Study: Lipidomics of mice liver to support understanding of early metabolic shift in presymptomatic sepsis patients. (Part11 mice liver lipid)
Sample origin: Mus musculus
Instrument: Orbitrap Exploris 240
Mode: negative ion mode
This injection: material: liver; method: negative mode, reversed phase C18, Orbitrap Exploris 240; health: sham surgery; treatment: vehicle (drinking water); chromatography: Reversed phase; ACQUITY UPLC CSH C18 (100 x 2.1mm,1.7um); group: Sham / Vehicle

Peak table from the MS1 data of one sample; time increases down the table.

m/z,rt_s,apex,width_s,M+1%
876.575,460,1.7e5,7,37
916.164,460,1.6e5,5,71
892.084,461,8.0e5,5,78
1068.492,461,2.8e5,9,54
944.489,461,1.5e5,5,-
820.190,462,4.2e5,6,75
688.492,462,4.1e5,8,48
204.974,462,1.9e5,10,-
252.996,462,2.3e5,8,-
952.094,462,2.2e5,5,67
493.242,463,8.0e5,21,-
346.018,463,3.9e5,16,-
341.049,463,3.1e5,7,20
210.950,464,1.3e6,16,-
256.955,464,1.2e6,16,6
299.002,464,5.8e5,10,8
242.943,464,1.6e5,7,-
221.025,465,9.6e5,20,8
228.960,465,1.7e5,10,-
964.548,465,4.3e5,17,54
1094.508,465,1.9e5,13,-
1156.477,465,1.6e5,5,42
862.092,466,3.8e5,6,69
820.550,466,2.9e5,26,44
845.565,466,2.1e5,15,61
786.528,466,2.0e5,9,46
854.060,466,1.8e5,6,54
1088.492,466,1.7e5,10,50
831.585,467,7.4e5,12,-
947.181,467,7.1e5,13,-
1026.520,467,5.6e5,14,52
872.119,467,2.9e5,5,66
1496.069,467,1.5e5,7,-
913.544,467,1.5e5,13,-
880.538,467,3.1e5,13,-
864.576,468,8.2e5,9,60
940.162,468,3.9e5,6,72
939.161,468,3.9e5,7,-
942.555,468,1.7e5,15,-
771.205,468,1.5e5,6,55
958.533,469,1.1e6,13,49
818.547,469,6.1e5,14,-
898.569,469,3.2e5,14,-
869.165,469,9.8e5,10,85
803.105,469,7.2e5,8,76
878.590,469,4.8e5,10,-
815.177,469,4.4e5,9,68
814.538,469,3.4e5,8,48
967.174,469,3.1e5,13,-
820.155,469,2.9e5,7,45
852.491,469,2.8e5,11,-
912.537,469,2.0e5,12,-
832.587,469,1.6e5,14,-
807.101,469,1.5e5,8,-
863.162,470,9.8e5,7,-
864.163,470,8.6e5,7,82
900.481,470,3.8e5,8,-
729.109,470,2.6e5,7,-
823.482,470,2.0e5,21,-
872.488,471,3.0e5,7,-
797.469,471,1.7e5,8,-
881.540,471,1.6e5,14,-
421.226,471,1.5e5,9,-
871.163,471,8.8e5,10,-
1478.023,471,6.4e5,7,89
836.475,471,4.1e5,9,47
878.124,471,3.9e5,12,-
491.359,471,3.0e5,8,-
969.173,471,2.8e5,10,-
773.534,471,1.7e5,7,-
877.123,472,3.9e5,14,-
998.423,472,2.2e5,10,-
858.454,472,1.9e5,11,50
231.932,472,1.7e5,21,-
884.437,472,1.6e5,7,54
1025.160,472,1.6e5,3,94
931.141,472,1.5e5,10,-
936.452,473,6.3e5,11,50
874.482,473,6.0e5,11,63
1004.439,473,2.1e5,12,57
796.466,474,3.5e5,10,-
798.466,474,1.5e5,12,-
942.469,474,1.4e5,10,-
1102.131,475,2.3e5,3,81
1068.205,476,1.7e5,4,-
1030.093,477,1.4e6,12,96
1092.104,477,5.4e5,12,-
1100.132,477,3.6e5,16,-
1090.106,477,3.2e5,14,90
995.198,478,4.4e5,12,94
994.202,478,3.1e5,10,-
993.201,478,2.9e5,10,-
731.177,478,2.4e5,8,-
1037.209,478,1.8e5,4,-
999.124,478,1.5e5,4,-
304.914,478,7.1e5,12,-
955.126,478,4.7e5,8,-
996.126,478,4.0e5,6,73
440.888,478,2.8e5,9,-
951.107,479,1.0e6,8,-
